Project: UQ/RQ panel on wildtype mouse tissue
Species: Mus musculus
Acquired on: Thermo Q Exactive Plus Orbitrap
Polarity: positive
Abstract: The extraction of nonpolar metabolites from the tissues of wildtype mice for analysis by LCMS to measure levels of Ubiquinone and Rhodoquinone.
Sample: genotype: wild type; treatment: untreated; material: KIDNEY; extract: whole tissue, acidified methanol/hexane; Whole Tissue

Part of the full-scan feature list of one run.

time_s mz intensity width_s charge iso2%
308 732.546 2.5e4 8 1 -
308 749.542 2.4e4 6 - -
308 972.731 2.3e4 6 - -
308 806.706 2.2e4 4 - -
308 771.512 2.0e4 4 1 -
308 831.673 1.9e4 10 - -
309 967.764 5.0e4 5 1 -
309 966.765 4.7e4 4 - -
309 744.587 4.5e4 5 - -
309 727.566 3.9e4 4 1 -
309 750.536 3.1e4 5 - -
309 905.635 2.7e4 9 - -
309 688.653 2.5e4 4 1 -
309 765.517 2.3e4 8 - -
309 645.498 2.0e4 22 - -
309 882.674 4.4e4 10 - -
309 931.675 4.2e4 7 - -
309 772.656 2.6e4 4 1 -
309 778.670 2.0e4 4 - -
309 953.744 1.9e4 4 - -
310 710.626 6.8e4 6 1 -
310 828.712 4.7e4 12 - -
310 767.526 2.2e4 6 - -
310 787.644 2.1e4 9 - -
310 829.696 2.1e4 6 - -
310 959.720 2.0e4 8 - -
310 785.613 1.8e4 5 - -
311 826.678 3.7e4 6 - -
311 997.730 2.3e4 3 - -
311 951.662 2.2e4 8 - -
311 689.542 2.2e4 4 - -
311 957.719 1.9e4 6 - -
311 800.684 1.8e4 5 - -
311 818.591 1.8e4 8 - -
311 813.664 6.3e4 10 - -
311 677.517 5.1e4 4 - -
311 838.707 4.6e4 4 - -
311 615.487 2.1e4 11 - -
311 965.811 2.1e4 6 - -
311 971.258 2.0e4 4 - -
